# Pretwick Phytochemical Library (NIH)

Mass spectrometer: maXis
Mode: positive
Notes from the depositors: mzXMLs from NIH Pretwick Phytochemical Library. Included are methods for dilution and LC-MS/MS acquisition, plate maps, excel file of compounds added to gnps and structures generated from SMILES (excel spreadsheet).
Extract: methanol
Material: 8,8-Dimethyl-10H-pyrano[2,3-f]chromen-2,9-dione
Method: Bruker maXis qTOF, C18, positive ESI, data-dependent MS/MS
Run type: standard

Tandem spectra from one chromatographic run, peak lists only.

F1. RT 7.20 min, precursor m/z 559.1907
{"msms": [[184.893, 773], [263.240, 697], [291.886, 905], [376.216, 659], [421.263, 697], [483.413, 999], [487.795, 829], [491.516, 754], [507.848, 980], [557.406, 754]]}

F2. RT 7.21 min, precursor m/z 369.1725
{"msms": [[106.083, 899], [216.102, 899], [259.161, 899], [268.249, 650], [288.283, 824], [324.330, 175], [367.119, 999]]}

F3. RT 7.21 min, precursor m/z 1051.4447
{"msms": [[209.007, 36], [226.951, 48], [332.906, 35], [350.848, 36], [537.325, 39], [537.394, 999], [538.397, 419], [539.390, 109], [540.395, 31], [541.201, 33]]}

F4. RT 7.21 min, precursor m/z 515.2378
{"msms": [[104.997, 362], [107.047, 309], [115.028, 342], [118.126, 315], [119.050, 315], [143.016, 999], [163.076, 362], [181.050, 382], [184.889, 342], [471.359, 302]]}

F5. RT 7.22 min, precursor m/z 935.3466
{"msms": [[129.991, 122], [135.039, 100], [171.068, 146], [249.101, 122], [264.990, 116], [421.255, 999], [422.256, 271], [526.801, 114], [537.397, 273], [539.393, 108]]}

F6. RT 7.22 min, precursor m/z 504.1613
{"msms": [[121.060, 292], [162.137, 385], [179.066, 292], [184.889, 285], [197.077, 999], [226.263, 310], [254.144, 292], [421.279, 335], [501.387, 354], [502.301, 366]]}

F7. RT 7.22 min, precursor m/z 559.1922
{"msms": [[120.892, 687], [135.004, 671], [218.926, 593], [231.063, 625], [327.276, 593], [357.147, 578], [371.184, 999], [372.154, 733], [411.270, 640], [499.233, 640]]}

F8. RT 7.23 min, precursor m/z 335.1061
{"msms": [[122.028, 536], [135.006, 452], [137.093, 379], [139.009, 442], [149.032, 379], [154.091, 400], [162.936, 368], [168.025, 999], [209.189, 368], [225.094, 431]]}

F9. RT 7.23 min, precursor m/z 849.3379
{"msms": [[279.177, 24], [335.218, 53], [336.220, 25], [405.249, 24], [480.782, 23], [537.394, 999], [538.397, 377], [539.397, 104], [540.410, 30], [541.397, 31]]}

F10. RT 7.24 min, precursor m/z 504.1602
{"msms": [[151.075, 866], [154.096, 666], [208.134, 899], [236.129, 555], [247.093, 999], [332.191, 633], [395.101, 566], [501.367, 722], [502.373, 910], [502.405, 566]]}

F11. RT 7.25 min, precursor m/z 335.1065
{"msms": [[104.913, 336], [122.024, 350], [168.027, 999], [171.876, 320], [206.940, 298], [218.867, 328], [226.139, 410], [241.268, 320], [275.167, 283], [323.133, 320]]}

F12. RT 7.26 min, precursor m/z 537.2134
{"msms": [[109.097, 733], [140.064, 716], [182.894, 633], [184.891, 699], [249.106, 783], [307.244, 699], [371.171, 899], [389.364, 633], [452.392, 999], [505.199, 832]]}

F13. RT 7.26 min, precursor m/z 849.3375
{"msms": [[335.220, 79], [519.293, 20], [537.213, 29], [537.314, 24], [537.392, 999], [538.396, 362], [539.395, 115], [540.401, 22]]}

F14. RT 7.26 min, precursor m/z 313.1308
{"msms": [[99.045, 999], [117.047, 120], [122.063, 123], [127.037, 419], [138.994, 82], [144.939, 97], [149.058, 190], [154.069, 193], [236.038, 114], [286.126, 91]]}

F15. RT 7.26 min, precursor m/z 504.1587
{"msms": [[107.049, 303], [180.142, 357], [190.122, 502], [200.100, 333], [333.184, 333], [348.149, 333], [389.239, 321], [392.222, 357], [444.306, 999], [501.375, 472]]}

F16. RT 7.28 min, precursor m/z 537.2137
{"msms": [[95.086, 961], [160.107, 867], [173.091, 829], [184.889, 848], [324.199, 867], [409.236, 848], [425.208, 810], [491.302, 829], [522.182, 848], [535.327, 999]]}

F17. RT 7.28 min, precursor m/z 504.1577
{"msms": [[121.101, 356], [148.109, 454], [163.127, 447], [190.119, 484], [236.127, 999], [252.119, 651], [371.163, 454], [442.283, 416], [444.306, 621], [501.366, 522]]}

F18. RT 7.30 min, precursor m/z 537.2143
{"msms": [[144.956, 766], [199.077, 783], [276.784, 833], [281.052, 866], [368.007, 949], [369.208, 999], [380.260, 799], [397.186, 982], [499.333, 766], [533.830, 766]]}

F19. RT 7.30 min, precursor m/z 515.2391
{"msms": [[115.023, 523], [143.014, 999], [144.018, 181], [149.053, 193], [167.076, 173], [195.106, 208], [211.964, 157], [513.338, 201], [513.405, 342], [513.437, 212]]}

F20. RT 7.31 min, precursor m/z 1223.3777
{"msms": [[409.139, 148], [410.147, 117], [577.331, 999], [578.335, 567], [579.327, 464], [580.335, 196], [709.380, 191], [710.383, 111], [711.375, 229], [712.391, 112]]}

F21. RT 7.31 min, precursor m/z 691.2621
{"msms": [[135.004, 806], [226.950, 709], [278.167, 742], [310.855, 693], [311.298, 709], [389.867, 999], [454.329, 725], [537.400, 903], [629.392, 742], [630.436, 725]]}

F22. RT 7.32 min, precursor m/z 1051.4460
{"msms": [[537.393, 999], [538.397, 318], [539.393, 101], [540.396, 22]]}

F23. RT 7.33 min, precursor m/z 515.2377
{"msms": [[105.003, 264], [115.022, 415], [133.034, 302], [143.016, 999], [145.016, 333], [161.033, 283], [208.897, 258], [263.068, 302], [306.228, 364], [399.185, 276]]}

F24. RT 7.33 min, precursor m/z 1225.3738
{"msms": [[240.959, 136], [409.143, 192], [577.335, 999], [578.335, 385], [579.327, 482], [580.329, 240], [581.336, 123], [709.376, 435], [710.384, 165], [711.376, 280]]}

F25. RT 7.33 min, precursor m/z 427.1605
{"msms": [[107.086, 481], [143.083, 443], [184.880, 443], [242.848, 392], [249.163, 519], [286.228, 468], [311.295, 999], [382.320, 443]]}

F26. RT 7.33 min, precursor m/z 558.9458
{"msms": [[111.114, 836], [134.997, 816], [184.888, 714], [283.044, 754], [311.283, 938], [339.690, 877], [348.971, 897], [412.929, 754], [484.436, 877], [493.259, 999]]}

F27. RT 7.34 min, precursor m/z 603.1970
{"msms": [[167.858, 595], [268.177, 462], [269.146, 784], [385.049, 462], [433.084, 405], [537.393, 999], [538.394, 537], [539.391, 429], [543.393, 784], [569.361, 413]]}

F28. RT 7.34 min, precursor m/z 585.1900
{"msms": [[123.096, 494], [153.059, 999], [212.750, 473], [235.122, 569], [358.139, 559], [394.914, 537], [421.252, 881], [582.371, 720], [583.327, 483], [583.389, 473]]}

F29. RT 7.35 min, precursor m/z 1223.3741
{"msms": [[240.959, 112], [409.155, 176], [577.332, 999], [578.335, 583], [579.332, 724], [580.331, 174], [709.375, 225], [710.382, 135], [711.385, 104], [712.378, 119]]}

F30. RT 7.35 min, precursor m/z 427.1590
{"msms": [[149.058, 402], [151.065, 350], [158.132, 546], [158.964, 433], [162.131, 319], [184.888, 278], [185.894, 257], [272.145, 216], [311.283, 999], [425.283, 309]]}

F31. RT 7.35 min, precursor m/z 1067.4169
{"msms": [[277.298, 167], [537.392, 999], [538.397, 377], [539.405, 430], [551.400, 385], [553.253, 619], [553.367, 266], [554.376, 271], [555.379, 181], [556.362, 135]]}

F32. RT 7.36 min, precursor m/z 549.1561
{"msms": [[218.110, 612], [225.078, 784], [265.068, 999], [363.136, 569], [377.189, 719], [437.221, 752], [438.205, 580], [447.298, 505], [504.417, 537], [519.829, 580]]}

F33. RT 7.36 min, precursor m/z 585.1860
{"msms": [[226.948, 521], [242.839, 489], [242.860, 532], [421.255, 999], [474.258, 532], [541.330, 543], [549.352, 500], [554.861, 565], [582.350, 565], [583.337, 662]]}

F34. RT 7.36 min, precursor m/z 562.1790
{"msms": [[120.149, 640], [200.157, 589], [231.208, 589], [285.841, 628], [386.903, 743], [536.658, 666], [559.296, 654], [559.412, 999], [559.469, 628], [560.303, 640]]}

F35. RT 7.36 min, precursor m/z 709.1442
{"msms": [[127.031, 495], [134.868, 514], [158.967, 485], [226.953, 621], [265.783, 446], [357.142, 437], [619.392, 466], [705.476, 999], [706.462, 815], [707.483, 572]]}

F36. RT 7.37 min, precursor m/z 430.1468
{"msms": [[158.954, 275], [175.106, 304], [210.108, 159], [252.824, 268], [311.304, 297], [318.159, 999], [319.168, 232], [427.293, 253], [427.332, 442], [428.343, 145]]}

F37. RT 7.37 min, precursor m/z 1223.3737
{"msms": [[240.960, 170], [409.145, 171], [411.138, 189], [577.334, 999], [578.338, 381], [579.331, 683], [580.337, 175], [709.374, 276], [710.380, 205], [711.383, 116]]}

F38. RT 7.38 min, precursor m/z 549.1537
{"msms": [[140.147, 466], [258.146, 441], [276.158, 458], [323.167, 474], [377.198, 882], [378.209, 541], [434.229, 441], [437.207, 999], [490.312, 741], [547.379, 858]]}

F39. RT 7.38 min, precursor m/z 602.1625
{"msms": [[228.139, 284], [246.147, 568], [247.130, 297], [256.134, 357], [274.144, 685], [292.154, 603], [370.197, 258], [430.216, 357], [537.388, 375], [542.348, 999]]}

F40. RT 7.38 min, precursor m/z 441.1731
{"msms": [[109.064, 999], [125.058, 593], [137.055, 593], [153.061, 583], [171.068, 458], [181.050, 645], [217.180, 552], [270.955, 520], [357.041, 500], [379.264, 500]]}

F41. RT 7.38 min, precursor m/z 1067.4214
{"msms": [[171.185, 262], [537.394, 999], [538.398, 377], [539.399, 304], [549.344, 290], [551.408, 283], [552.408, 325], [553.252, 356], [553.369, 524], [554.368, 230]]}

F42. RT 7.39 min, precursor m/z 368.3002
{"msms": [[137.096, 958], [142.936, 895], [166.988, 708], [173.105, 937], [177.948, 833], [268.259, 833], [297.740, 812], [310.305, 916], [312.321, 999], [324.331, 770]]}

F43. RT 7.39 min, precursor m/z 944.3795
{"msms": [[226.958, 69], [326.246, 75], [395.880, 72], [430.017, 81], [430.290, 999], [431.292, 451], [435.279, 91], [537.389, 859], [538.394, 335], [539.388, 159]]}

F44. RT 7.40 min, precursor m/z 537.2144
{"msms": [[122.094, 999], [123.101, 565], [130.162, 578], [184.888, 973], [233.109, 657], [284.151, 592], [364.169, 657], [369.202, 775], [469.718, 631], [491.242, 578]]}

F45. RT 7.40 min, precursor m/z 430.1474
{"msms": [[105.069, 548], [153.852, 536], [225.040, 621], [273.325, 597], [311.298, 999], [315.865, 548], [317.945, 585], [318.158, 670], [319.157, 682], [428.344, 670]]}

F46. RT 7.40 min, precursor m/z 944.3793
{"msms": [[244.252, 33], [318.166, 58], [419.076, 33], [430.293, 999], [431.294, 259], [432.294, 81], [435.276, 70], [537.394, 792], [538.395, 257], [539.387, 98]]}

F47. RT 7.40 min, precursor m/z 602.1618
{"msms": [[219.132, 519], [228.137, 709], [246.144, 508], [275.153, 569], [292.157, 670], [430.214, 592], [482.322, 514], [537.386, 999], [538.390, 541], [542.345, 497]]}

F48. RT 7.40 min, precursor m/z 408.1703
{"msms": [[111.046, 735], [121.104, 519], [136.107, 519], [141.062, 519], [149.096, 744], [150.090, 519], [167.108, 744], [168.131, 539], [176.108, 891], [204.100, 999]]}

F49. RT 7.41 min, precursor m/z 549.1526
{"msms": [[131.051, 533], [189.130, 652], [200.873, 390], [235.137, 415], [265.074, 610], [322.167, 508], [378.223, 813], [437.213, 999], [490.304, 550], [547.381, 593]]}

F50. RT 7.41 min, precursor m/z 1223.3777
{"msms": [[240.955, 161], [409.146, 143], [411.144, 80], [577.335, 999], [578.333, 330], [579.333, 367], [580.337, 148], [709.379, 395], [710.385, 93], [711.377, 102]]}

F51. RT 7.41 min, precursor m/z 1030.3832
{"msms": [[248.124, 111], [249.132, 72], [266.138, 109], [413.763, 60], [456.312, 126], [516.327, 999], [517.333, 402], [518.334, 112], [519.301, 77], [537.407, 65]]}

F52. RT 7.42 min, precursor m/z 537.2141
{"msms": [[189.997, 651], [280.322, 586], [369.204, 739], [371.207, 782], [373.710, 554], [385.182, 999], [407.242, 565], [500.896, 565], [523.511, 760], [534.834, 565]]}

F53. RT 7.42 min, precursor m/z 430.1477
{"msms": [[121.060, 226], [162.936, 254], [240.907, 231], [269.133, 288], [294.305, 299], [311.299, 452], [318.164, 999], [375.224, 282], [428.315, 231], [428.342, 339]]}

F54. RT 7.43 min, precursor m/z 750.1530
{"msms": [[653.315, 42], [655.321, 58], [693.345, 150], [694.350, 117], [695.347, 68], [709.375, 999], [710.382, 358], [711.379, 468], [712.379, 150], [713.383, 36]]}

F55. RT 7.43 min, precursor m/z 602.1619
{"msms": [[201.120, 584], [228.135, 564], [246.142, 829], [256.136, 666], [274.141, 999], [292.155, 754], [430.220, 836], [537.398, 883], [542.346, 734], [543.361, 625]]}

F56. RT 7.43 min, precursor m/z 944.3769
{"msms": [[179.046, 130], [245.155, 138], [314.335, 157], [374.234, 136], [430.291, 999], [431.291, 334], [432.311, 147], [435.264, 141], [537.396, 817], [538.400, 193]]}

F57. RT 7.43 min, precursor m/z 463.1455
{"msms": [[131.046, 681], [155.081, 749], [180.948, 886], [233.213, 386], [259.138, 114], [339.206, 340], [351.198, 500], [374.307, 726], [446.250, 931], [461.275, 999]]}

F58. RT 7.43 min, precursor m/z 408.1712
{"msms": [[107.069, 450], [163.032, 604], [165.105, 351], [193.044, 417], [204.093, 549], [222.111, 999], [222.179, 395], [245.863, 494], [250.172, 351], [406.263, 538]]}

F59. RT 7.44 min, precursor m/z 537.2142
{"msms": [[143.010, 408], [146.022, 466], [182.071, 408], [189.858, 391], [244.115, 399], [268.976, 433], [307.231, 416], [369.204, 999], [370.208, 483], [427.766, 408]]}

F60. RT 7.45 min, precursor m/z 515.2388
{"msms": [[105.001, 148], [115.021, 467], [116.022, 89], [133.033, 142], [143.016, 999], [144.018, 188], [161.026, 215], [202.121, 92], [266.141, 96], [456.305, 93]]}
